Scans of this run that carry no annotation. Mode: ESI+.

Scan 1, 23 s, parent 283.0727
283.0714 Th, 100
219.0760 Th, 7
220.0737 Th, 3
194.1166 Th, 2
114.1026 Th, 2
241.0242 Th, 2
166.0600 Th, 1
237.0858 Th, 1
266.1310 Th, 1

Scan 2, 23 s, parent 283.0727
219.0721 Th, 100
283.0689 Th, 100
220.0735 Th, 52
110.0687 Th, 50
192.0546 Th, 23
166.0615 Th, 23
257.1369 Th, 22
212.1130 Th, 20
258.1375 Th, 17
258.1536 Th, 17
84.0788 Th, 16
268.0523 Th, 13
187.0507 Th, 11
168.0992 Th, 11

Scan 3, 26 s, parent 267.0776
203.0763 Th, 100
204.0817 Th, 68
185.0646 Th, 31
177.0576 Th, 29
211.1407 Th, 27
136.0587 Th, 22
211.1066 Th, 18
176.0490 Th, 16
212.9934 Th, 7

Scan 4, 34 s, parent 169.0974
70.0581 Th, 100
111.0333 Th, 31
86.0510 Th, 28
84.0372 Th, 25
125.1001 Th, 17
124.0570 Th, 13
97.0424 Th, 12
99.0142 Th, 10
98.0541 Th, 10
100.9948 Th, 8
143.0807 Th, 7
140.9004 Th, 7
71.0613 Th, 7
129.0558 Th, 6

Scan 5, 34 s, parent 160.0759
116.0388 Th, 100
60.0747 Th, 71
132.0706 Th, 70
135.0467 Th, 67
158.0534 Th, 62
102.0811 Th, 57
146.0532 Th, 56
55.0470 Th, 52
107.0382 Th, 50
91.0436 Th, 49
115.0452 Th, 36
133.0707 Th, 32
103.0302 Th, 28
89.0288 Th, 18

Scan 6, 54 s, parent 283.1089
219.1013 Th, 100
130.0583 Th, 24
133.0771 Th, 16
178.9669 Th, 9
166.0701 Th, 8
180.0553 Th, 6
239.0681 Th, 6
259.2801 Th, 5
169.0600 Th, 4
268.0978 Th, 4
219.2144 Th, 3

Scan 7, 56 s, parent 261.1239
70.0607 Th, 100
136.0701 Th, 64
233.1203 Th, 18
234.1232 Th, 16
86.0572 Th, 15
155.0753 Th, 15
120.0781 Th, 12
197.1234 Th, 11
215.1092 Th, 9
137.0727 Th, 7
78.0349 Th, 7
71.0658 Th, 7
107.0464 Th, 7
154.0664 Th, 6

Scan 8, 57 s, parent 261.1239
70.0590 Th, 100
136.0689 Th, 46
137.0719 Th, 12
233.1211 Th, 11
188.0961 Th, 8
107.0432 Th, 7
135.0060 Th, 6
154.0635 Th, 5
244.1003 Th, 4
197.1241 Th, 4
155.0709 Th, 3

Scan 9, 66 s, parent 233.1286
170.0642 Th, 100
106.0418 Th, 30
143.0557 Th, 24
68.0240 Th, 23
120.0531 Th, 20
91.0275 Th, 20
87.0394 Th, 19
187.0884 Th, 19
148.0441 Th, 18
86.0342 Th, 17
189.0783 Th, 16
203.0860 Th, 15
188.0783 Th, 13
172.0662 Th, 11

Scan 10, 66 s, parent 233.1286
103.0257 Th, 100
105.0413 Th, 63
79.0278 Th, 60
120.0525 Th, 56
68.0259 Th, 46
91.0276 Th, 40
86.0337 Th, 39
147.0585 Th, 30
93.0447 Th, 20
153.0379 Th, 17
77.0139 Th, 17
152.0273 Th, 16
54.9940 Th, 16
133.0216 Th, 16

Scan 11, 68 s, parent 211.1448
70.0601 Th, 100
98.0534 Th, 16
184.1446 Th, 15
86.0906 Th, 13
183.1421 Th, 11
194.1112 Th, 11
71.0621 Th, 10
114.0845 Th, 9
73.0421 Th, 8
195.0811 Th, 8
155.1460 Th, 6
166.1203 Th, 4
112.0247 Th, 3

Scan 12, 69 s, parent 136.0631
119.0306 Th, 100
91.0495 Th, 22
107.0430 Th, 16
94.0603 Th, 12
81.9329 Th, 9
65.0373 Th, 9
97.0062 Th, 7
92.0179 Th, 7
95.0658 Th, 7
106.0583 Th, 6
109.0463 Th, 6
78.0282 Th, 5
94.0340 Th, 5
65.0123 Th, 5

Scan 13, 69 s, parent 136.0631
65.0090 Th, 100
67.0234 Th, 71
92.0201 Th, 49
119.0276 Th, 37
93.0501 Th, 19
65.0320 Th, 15
54.0283 Th, 14
55.0253 Th, 13
107.0594 Th, 13
108.0719 Th, 12
82.0358 Th, 12
53.0340 Th, 12
79.0481 Th, 11
53.0100 Th, 11

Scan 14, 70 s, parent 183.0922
183.0886 Th, 100
138.1237 Th, 55
70.0626 Th, 28
156.1530 Th, 16
155.1511 Th, 11
139.1313 Th, 11
127.0817 Th, 7
157.1569 Th, 4
86.0933 Th, 3
98.0602 Th, 3
139.9752 Th, 2
58.0720 Th, 2
166.1353 Th, 2

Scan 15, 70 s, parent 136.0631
92.0216 Th, 100
51.0208 Th, 90
80.0458 Th, 86
65.0115 Th, 79
94.0375 Th, 78
65.0363 Th, 67
78.0306 Th, 61
119.0293 Th, 53
94.0621 Th, 52
108.0775 Th, 52
91.0482 Th, 49
68.0468 Th, 48
77.0341 Th, 44
67.0268 Th, 41

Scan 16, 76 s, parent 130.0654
130.0624 Th, 100
103.0514 Th, 39
77.0358 Th, 31
128.0426 Th, 5
102.0428 Th, 3
58.0618 Th, 3
78.0409 Th, 3
104.0520 Th, 3
60.0773 Th, 2
59.0702 Th, 2
105.0480 Th, 1

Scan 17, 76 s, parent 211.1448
70.0655 Th, 100
183.1451 Th, 86
158.0902 Th, 37
126.1251 Th, 34
168.1339 Th, 32
118.0600 Th, 27
110.0420 Th, 23
71.0667 Th, 22
170.0202 Th, 19
114.0953 Th, 18
113.0774 Th, 12
185.1652 Th, 8
86.0931 Th, 8

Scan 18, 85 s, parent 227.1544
86.0923 Th, 100
172.9520 Th, 55
154.1545 Th, 24
114.0872 Th, 17
214.0519 Th, 14
87.0972 Th, 10
69.0676 Th, 9
188.0587 Th, 5
199.1740 Th, 5
144.0739 Th, 4
199.1375 Th, 4
91.0480 Th, 4
96.0743 Th, 4
66.0316 Th, 3

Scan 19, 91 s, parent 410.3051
395.2469 Th, 100
98.0644 Th, 86
396.2500 Th, 39
206.1536 Th, 30
260.2009 Th, 15
131.0523 Th, 13
157.0710 Th, 11
261.2006 Th, 8
151.1051 Th, 8
397.2616 Th, 8
367.2430 Th, 8
140.0272 Th, 7
230.0421 Th, 7
394.2396 Th, 6

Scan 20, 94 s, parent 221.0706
193.0771 Th, 100
53.0385 Th, 88
57.0567 Th, 66
221.0670 Th, 66
115.0508 Th, 46
105.0696 Th, 42
166.0651 Th, 37
150.0999 Th, 35
80.0485 Th, 33
137.0710 Th, 31
195.0625 Th, 30
120.0700 Th, 29
139.0516 Th, 29
167.0701 Th, 26

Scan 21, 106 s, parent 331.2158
331.2131 Th, 100
174.1303 Th, 7
129.0559 Th, 5
213.0645 Th, 4
172.1111 Th, 4
178.0979 Th, 4
138.0536 Th, 3
184.1705 Th, 3
314.2012 Th, 3
201.8397 Th, 3
259.1518 Th, 3
262.1681 Th, 3
189.1555 Th, 3
316.1639 Th, 2

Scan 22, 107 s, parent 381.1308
381.1293 Th, 100
354.2085 Th, 4
215.0829 Th, 3
265.1913 Th, 3
267.9215 Th, 3
59.0594 Th, 2
319.0966 Th, 1
255.1449 Th, 1

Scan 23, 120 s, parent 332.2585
332.2581 Th, 100
224.1985 Th, 23
315.2480 Th, 10
190.1249 Th, 9
184.1673 Th, 8
112.1094 Th, 7
117.0648 Th, 7
147.0599 Th, 6
143.0749 Th, 6
160.1089 Th, 6
189.0754 Th, 6
146.0530 Th, 6
314.2416 Th, 5
225.2088 Th, 5

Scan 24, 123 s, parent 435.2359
435.2343 Th, 100
72.0421 Th, 30
120.0761 Th, 30
305.1289 Th, 24
194.1092 Th, 24
109.0216 Th, 23
360.1409 Th, 20
95.0824 Th, 19
91.0493 Th, 18
206.1138 Th, 18
389.2176 Th, 17
191.0637 Th, 15
317.1758 Th, 11
328.0359 Th, 10

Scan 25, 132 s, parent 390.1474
234.0296 Th, 100
305.1175 Th, 95
231.0450 Th, 83
258.0683 Th, 77
246.0701 Th, 70
232.0491 Th, 66
234.0468 Th, 58
274.0833 Th, 57
307.1059 Th, 56
110.1042 Th, 55
247.0516 Th, 52
271.1475 Th, 51
233.0423 Th, 50
192.9753 Th, 49

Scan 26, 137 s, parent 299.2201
299.2172 Th, 100
164.0748 Th, 4
283.2523 Th, 3
175.1122 Th, 2
201.1481 Th, 2
285.2155 Th, 2
283.3090 Th, 1
57.0680 Th, 1

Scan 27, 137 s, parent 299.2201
299.2174 Th, 100
81.0719 Th, 32
226.0948 Th, 15
178.0549 Th, 9
125.0922 Th, 7
243.1036 Th, 7
273.0933 Th, 6
61.0075 Th, 5
217.0809 Th, 5
57.0680 Th, 3
282.3162 Th, 3

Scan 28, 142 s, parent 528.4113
528.4172 Th, 100
511.3806 Th, 63
222.1393 Th, 18
89.0550 Th, 16
452.3794 Th, 14
512.3828 Th, 12
133.0866 Th, 6
371.2365 Th, 6
495.2390 Th, 5
513.3778 Th, 5

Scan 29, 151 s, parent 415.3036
415.3087 Th, 100
254.0391 Th, 70
413.0994 Th, 3

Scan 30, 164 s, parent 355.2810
355.2794 Th, 100
208.1658 Th, 4
310.2745 Th, 4
57.0666 Th, 3
70.0637 Th, 3
99.0961 Th, 2
133.1065 Th, 2
100.0769 Th, 2
215.1751 Th, 2

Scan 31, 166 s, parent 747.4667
747.4682 Th, 100
729.4482 Th, 1

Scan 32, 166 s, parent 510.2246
383.3397 Th, 100
71.0882 Th, 94
235.1470 Th, 68
89.0566 Th, 53
101.0587 Th, 52
510.2250 Th, 48
232.1555 Th, 46
187.0988 Th, 45
259.1380 Th, 40
87.0415 Th, 37
217.1270 Th, 35
95.0912 Th, 35
85.1007 Th, 35
496.3479 Th, 34

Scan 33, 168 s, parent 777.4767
777.4780 Th, 100
745.4531 Th, 2
740.9095 Th, 2
641.6873 Th, 1
721.3971 Th, 1
773.9673 Th, 1
737.3341 Th, 1

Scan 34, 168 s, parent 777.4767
777.4724 Th, 100
307.2753 Th, 7
763.4909 Th, 7
133.0822 Th, 4
206.0134 Th, 4
719.2163 Th, 3
564.1792 Th, 3
182.1514 Th, 2
644.2998 Th, 2
695.4003 Th, 2
596.5005 Th, 2
495.2345 Th, 2
531.2122 Th, 2
748.4445 Th, 1

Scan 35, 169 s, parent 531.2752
119.0853 Th, 100
531.2751 Th, 65
133.0629 Th, 24
261.1121 Th, 10
120.0871 Th, 7
397.1962 Th, 7
217.1220 Th, 5
411.1732 Th, 5
235.1480 Th, 5
307.1157 Th, 5
398.1968 Th, 3
111.0415 Th, 3

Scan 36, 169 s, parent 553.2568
553.2527 Th, 100
71.0830 Th, 64
419.1780 Th, 45
511.3338 Th, 35
69.0668 Th, 35
161.0569 Th, 32
107.0848 Th, 31
178.1583 Th, 29
356.3251 Th, 28
251.1118 Th, 26
420.1727 Th, 25
99.1152 Th, 23
89.0577 Th, 22
259.1656 Th, 22

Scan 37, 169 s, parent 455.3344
455.3345 Th, 100

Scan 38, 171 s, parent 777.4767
777.4766 Th, 100
202.9894 Th, 1
151.1064 Th, 1
415.1990 Th, 1
772.8859 Th, 1

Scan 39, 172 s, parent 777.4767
777.4775 Th, 100
706.6957 Th, 1
715.4595 Th, 1
577.2982 Th, 1
304.9464 Th, 1
68.9393 Th, 1
727.4336 Th, 1
773.6970 Th, 1

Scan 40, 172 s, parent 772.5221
772.5200 Th, 100
723.4561 Th, 11
705.4527 Th, 7
550.3655 Th, 5
723.4990 Th, 5
183.0997 Th, 4
706.4598 Th, 3
442.2860 Th, 2
477.3080 Th, 2
707.4568 Th, 2
724.7637 Th, 2
383.2437 Th, 2
495.2614 Th, 2
767.9146 Th, 1

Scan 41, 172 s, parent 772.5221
772.5281 Th, 100
723.4689 Th, 90
724.4647 Th, 85
705.4470 Th, 40
706.4520 Th, 39
725.4733 Th, 36
383.2393 Th, 32
185.1225 Th, 31
481.3162 Th, 29
281.1700 Th, 29
688.4430 Th, 25
299.1786 Th, 23
336.2223 Th, 20
138.0954 Th, 19

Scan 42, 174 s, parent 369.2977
369.2961 Th, 100
109.0850 Th, 3
356.1952 Th, 1

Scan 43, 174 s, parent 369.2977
369.2952 Th, 100
232.9622 Th, 20
132.0758 Th, 15
339.3491 Th, 12
353.2324 Th, 9
240.2637 Th, 8
357.0833 Th, 7
111.0793 Th, 7
283.0660 Th, 7
324.3256 Th, 6
68.0236 Th, 5
105.0673 Th, 4
325.3177 Th, 4

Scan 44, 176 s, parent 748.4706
748.4743 Th, 100
316.2159 Th, 8
356.2990 Th, 3
419.7967 Th, 2
745.5941 Th, 2
732.4343 Th, 1
745.0465 Th, 1
655.8395 Th, 1
316.2500 Th, 1
744.4615 Th, 1
385.3247 Th, 1
731.4822 Th, 1
744.3164 Th, 1
532.7987 Th, 1

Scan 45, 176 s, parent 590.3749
163.1095 Th, 100
149.0924 Th, 43
203.1414 Th, 30
215.1387 Th, 28
164.1194 Th, 27
547.3608 Th, 24
268.1779 Th, 24
143.0840 Th, 24
157.0983 Th, 21
330.1910 Th, 18
242.2892 Th, 16
590.3796 Th, 16
226.1345 Th, 15
498.3101 Th, 15

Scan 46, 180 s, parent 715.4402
715.4393 Th, 100
291.2225 Th, 1
672.4580 Th, 1
698.4753 Th, 1
111.1192 Th, 1
659.4415 Th, 1
644.4135 Th, 1
520.1566 Th, 1
508.4459 Th, 1
683.3970 Th, 1
365.2790 Th, 1
621.4111 Th, 1
443.2783 Th, 1
566.9959 Th, 1

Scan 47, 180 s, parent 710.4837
645.4380 Th, 100
710.4816 Th, 99
661.4313 Th, 45
662.4305 Th, 43
643.4122 Th, 28
447.3139 Th, 22
393.2576 Th, 22
646.4329 Th, 20
251.1588 Th, 15
663.4432 Th, 14
644.4224 Th, 13
403.2774 Th, 12
448.3125 Th, 12
185.1143 Th, 8

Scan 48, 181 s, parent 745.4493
745.4492 Th, 100
700.4501 Th, 17
85.0252 Th, 17
687.2067 Th, 10
699.4546 Th, 9
402.3005 Th, 9
374.2943 Th, 8
435.2306 Th, 8
649.5124 Th, 7
712.0649 Th, 5
736.5858 Th, 3
640.5572 Th, 3
373.2384 Th, 3
743.6126 Th, 2

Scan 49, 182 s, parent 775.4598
775.4611 Th, 100
713.4561 Th, 7
714.4532 Th, 5
761.4453 Th, 4
732.4637 Th, 3
556.9387 Th, 2
309.0483 Th, 1
771.7849 Th, 1
180.0294 Th, 1
731.4778 Th, 1
771.2662 Th, 1

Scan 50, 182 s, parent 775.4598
775.4571 Th, 100
713.4570 Th, 28
714.4583 Th, 13
743.4310 Th, 7
362.1525 Th, 7
518.3327 Th, 6
719.3918 Th, 6
692.4672 Th, 5
714.3004 Th, 4
729.3127 Th, 4
617.4484 Th, 3
600.3322 Th, 3
661.4037 Th, 3
352.1804 Th, 3

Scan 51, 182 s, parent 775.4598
713.4587 Th, 100
775.4694 Th, 45
714.4507 Th, 31
201.0836 Th, 24
497.2573 Th, 22
170.0893 Th, 15
694.3057 Th, 15
733.4837 Th, 12
357.2012 Th, 9
535.2602 Th, 7
469.2270 Th, 6
299.0856 Th, 6
729.5128 Th, 5
599.4698 Th, 5

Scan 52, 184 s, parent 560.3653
560.3655 Th, 100
468.3003 Th, 79
189.1259 Th, 54
149.0923 Th, 49
469.2979 Th, 29
275.1809 Th, 25
228.1471 Th, 24
362.2197 Th, 20
279.1750 Th, 20
245.1280 Th, 19
197.1250 Th, 16
210.1333 Th, 16
215.1464 Th, 16
294.1984 Th, 14

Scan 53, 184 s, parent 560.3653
149.0956 Th, 100
255.1693 Th, 55
189.1324 Th, 55
187.1126 Th, 44
215.1408 Th, 43
468.2993 Th, 38
240.1457 Th, 36
239.1410 Th, 36
253.1533 Th, 31
251.1520 Th, 28
362.2197 Th, 27
409.2513 Th, 26
307.2101 Th, 26
266.1697 Th, 24

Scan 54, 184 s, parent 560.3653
149.0974 Th, 100
119.0880 Th, 74
173.0944 Th, 64
189.1312 Th, 49
187.1068 Th, 41
226.1427 Th, 38
293.1854 Th, 37
150.1003 Th, 29
210.1043 Th, 29
159.0768 Th, 29
249.1228 Th, 25
131.0935 Th, 22
326.1636 Th, 22
212.1136 Th, 22

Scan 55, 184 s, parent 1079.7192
1079.7130 Th, 100
1008.2047 Th, 5
931.6433 Th, 2

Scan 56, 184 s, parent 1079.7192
1079.7147 Th, 100
661.3860 Th, 10
763.4492 Th, 8
1078.0944 Th, 7
944.9677 Th, 7
1072.8894 Th, 6
912.4988 Th, 5
809.8696 Th, 5
422.9482 Th, 5
661.4224 Th, 4
1007.6998 Th, 3
1077.7118 Th, 3

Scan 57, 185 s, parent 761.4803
761.4831 Th, 100
761.8835 Th, 1
761.7134 Th, 1
761.6796 Th, 1

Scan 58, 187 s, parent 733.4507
733.4504 Th, 100
689.4576 Th, 6
293.7133 Th, 5
487.3026 Th, 4
715.4350 Th, 4
104.8863 Th, 3
125.0947 Th, 2
593.5982 Th, 2
702.4204 Th, 2
690.4622 Th, 2
658.4362 Th, 2
639.4476 Th, 2
237.1020 Th, 1
639.4052 Th, 1

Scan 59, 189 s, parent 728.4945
235.1316 Th, 100
728.4924 Th, 72
201.1058 Th, 65
57.0720 Th, 58
694.4692 Th, 53
680.4358 Th, 50
268.2570 Th, 47
393.2566 Th, 36
133.0826 Th, 33
617.3870 Th, 30
663.7710 Th, 27
661.4322 Th, 26
681.4276 Th, 25
643.4598 Th, 23

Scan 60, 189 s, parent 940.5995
940.5920 Th, 100
127.1420 Th, 24

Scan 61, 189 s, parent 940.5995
940.5972 Th, 100
298.0415 Th, 10
868.5493 Th, 8
639.2975 Th, 6
938.1563 Th, 4
220.1748 Th, 4

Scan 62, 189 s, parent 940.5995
940.5927 Th, 100
219.1733 Th, 19
663.3983 Th, 10
661.4300 Th, 8
874.5822 Th, 3

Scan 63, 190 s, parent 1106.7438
1106.7483 Th, 100
713.5638 Th, 1
1099.7173 Th, 1

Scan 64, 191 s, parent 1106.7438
1106.7476 Th, 100
661.3881 Th, 1
431.2558 Th, 1
739.9241 Th, 1

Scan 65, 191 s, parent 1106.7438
1106.7474 Th, 100
661.3965 Th, 1
959.6760 Th, 1
592.3307 Th, 1
643.3911 Th, 1
683.3533 Th, 1
839.4599 Th, 1
840.4626 Th, 1

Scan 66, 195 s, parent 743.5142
743.5111 Th, 100
676.4446 Th, 21
658.4312 Th, 21
677.4460 Th, 12
143.0641 Th, 10
332.2306 Th, 8
125.1021 Th, 8
622.4240 Th, 6
408.2941 Th, 6
450.2859 Th, 6
640.4214 Th, 6
350.2354 Th, 6
266.1783 Th, 6
177.1245 Th, 6

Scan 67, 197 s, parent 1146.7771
1146.7771 Th, 100
838.4607 Th, 4
259.1667 Th, 2
1139.5859 Th, 1
1102.7118 Th, 1
1000.5237 Th, 1
1140.8702 Th, 1
124.9229 Th, 1
1131.1854 Th, 1

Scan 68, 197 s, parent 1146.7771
1146.7744 Th, 100
838.6227 Th, 2
366.1971 Th, 1
1086.6346 Th, 1
1141.1272 Th, 1
1140.2631 Th, 1
1142.2722 Th, 1
957.5857 Th, 1

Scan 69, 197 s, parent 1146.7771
1146.7723 Th, 100
59.0480 Th, 5
380.2047 Th, 5
999.7342 Th, 3
357.0636 Th, 3
900.6333 Th, 3
647.3690 Th, 2
491.2919 Th, 2
532.3177 Th, 2
999.6887 Th, 2
956.5792 Th, 2
666.3827 Th, 1
762.7205 Th, 1
97.0970 Th, 1

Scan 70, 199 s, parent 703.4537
703.4544 Th, 100
338.2430 Th, 1

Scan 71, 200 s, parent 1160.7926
1160.7968 Th, 100

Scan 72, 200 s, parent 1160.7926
1160.7991 Th, 100
614.3356 Th, 1
332.1830 Th, 1

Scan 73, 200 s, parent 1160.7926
1160.7976 Th, 100
445.2674 Th, 1
528.3074 Th, 1
1014.6957 Th, 1
1013.7322 Th, 1
395.1895 Th, 1
307.2095 Th, 1
828.0289 Th, 1

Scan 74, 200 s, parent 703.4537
703.4531 Th, 100
203.8226 Th, 11

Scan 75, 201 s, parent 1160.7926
1160.7902 Th, 100
614.3454 Th, 2
855.6357 Th, 1
661.3768 Th, 1
1159.2332 Th, 1
1090.0374 Th, 1
1116.7299 Th, 1
395.3990 Th, 1
1048.9542 Th, 1

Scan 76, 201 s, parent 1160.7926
1160.7943 Th, 100
1153.8369 Th, 1
914.6248 Th, 1
530.3356 Th, 1
831.9920 Th, 1
1013.7241 Th, 1
467.2736 Th, 1
1156.5975 Th, 1
486.8029 Th, 1
661.0745 Th, 1

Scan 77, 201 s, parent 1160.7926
1160.7947 Th, 100
334.2094 Th, 3
87.0442 Th, 3
332.1993 Th, 2
265.1625 Th, 2
479.2882 Th, 2
548.0552 Th, 2
548.2980 Th, 2
686.5844 Th, 1
1013.7513 Th, 1
505.3075 Th, 1
636.5034 Th, 1
536.2942 Th, 1
587.4397 Th, 1

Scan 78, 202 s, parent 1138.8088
1138.8048 Th, 100
661.3894 Th, 50
643.3808 Th, 7
662.4001 Th, 5
1108.7612 Th, 5
648.3961 Th, 4
437.4928 Th, 4
1109.7407 Th, 4
296.1947 Th, 3
86.0984 Th, 3
1132.3054 Th, 2
1108.7128 Th, 2

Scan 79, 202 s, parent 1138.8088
1138.8047 Th, 100
661.3859 Th, 61
662.3951 Th, 33
1108.7397 Th, 24
592.3622 Th, 24
1109.7139 Th, 16
166.0548 Th, 14
553.5983 Th, 14
1109.7808 Th, 13
162.1171 Th, 12
643.3875 Th, 12
645.3802 Th, 12
557.2650 Th, 9
664.3954 Th, 9

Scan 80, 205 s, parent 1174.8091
1174.8105 Th, 100
501.2850 Th, 1
968.0350 Th, 1
1027.7646 Th, 1
864.6402 Th, 1
1169.4750 Th, 1
1172.8591 Th, 1

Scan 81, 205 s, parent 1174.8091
1174.8098 Th, 100
1096.3301 Th, 1
661.3948 Th, 1
1027.7263 Th, 1
177.0972 Th, 1
1169.7599 Th, 1

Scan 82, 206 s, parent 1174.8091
1174.8058 Th, 100
1171.4233 Th, 2
1147.0687 Th, 1
838.4456 Th, 1
562.2094 Th, 1
1067.9889 Th, 1
1169.4241 Th, 1
1170.7336 Th, 1
182.8144 Th, 1
1170.5596 Th, 1

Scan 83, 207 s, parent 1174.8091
1174.8035 Th, 100
479.2721 Th, 3
1027.7533 Th, 3
633.3544 Th, 2
1042.7598 Th, 2
943.6516 Th, 2
201.0825 Th, 1
1156.7709 Th, 1
487.2512 Th, 1
806.4375 Th, 1
1172.2504 Th, 1
921.4954 Th, 1
265.7786 Th, 1

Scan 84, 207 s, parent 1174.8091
1174.8038 Th, 100
643.3705 Th, 4
1027.7242 Th, 3
578.3087 Th, 3
661.3687 Th, 2
504.2727 Th, 2
580.2700 Th, 1
548.3224 Th, 1
614.3514 Th, 1
1171.8849 Th, 1
378.2172 Th, 1
380.2126 Th, 1
1168.2065 Th, 1
1013.7880 Th, 1

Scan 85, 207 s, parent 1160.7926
1160.7887 Th, 100
1013.7208 Th, 2
508.7961 Th, 1
1085.6896 Th, 1
1116.6476 Th, 1
1105.1410 Th, 1
915.6404 Th, 1
568.3614 Th, 1
1020.9965 Th, 1
1156.9825 Th, 1
813.5855 Th, 1
1106.8119 Th, 1
1153.4886 Th, 1
1158.2406 Th, 1

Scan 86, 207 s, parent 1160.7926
1160.7872 Th, 100
1104.8367 Th, 2
172.0892 Th, 1
1027.6188 Th, 1
1158.9597 Th, 1
767.5815 Th, 1
923.7640 Th, 1
967.6989 Th, 1
1155.2761 Th, 1
661.3845 Th, 1
331.9984 Th, 1
1143.6146 Th, 1

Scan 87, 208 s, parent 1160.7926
1160.7917 Th, 100
87.0416 Th, 4
1014.7683 Th, 2
627.3953 Th, 2
1116.7438 Th, 2
614.3484 Th, 2
314.2003 Th, 2
1087.7662 Th, 1
1153.3496 Th, 1
1129.5074 Th, 1
1013.7431 Th, 1
968.7317 Th, 1
1096.7363 Th, 1
1014.7075 Th, 1

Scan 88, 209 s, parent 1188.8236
1188.8251 Th, 100
675.3849 Th, 1

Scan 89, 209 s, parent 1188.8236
1188.8250 Th, 100
346.1654 Th, 1
1056.7660 Th, 1

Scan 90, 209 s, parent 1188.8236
1188.8267 Th, 100
995.7520 Th, 1
682.5372 Th, 1
1041.7611 Th, 1
576.8795 Th, 1
1042.7358 Th, 1
413.2395 Th, 1
838.4775 Th, 1

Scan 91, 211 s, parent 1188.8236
1188.8280 Th, 100
691.4221 Th, 1
1187.2190 Th, 1
1181.9055 Th, 1
1186.1467 Th, 1
615.4558 Th, 1

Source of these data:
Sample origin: Antarctic bacteria
Mass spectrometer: Agilent QTOF
Data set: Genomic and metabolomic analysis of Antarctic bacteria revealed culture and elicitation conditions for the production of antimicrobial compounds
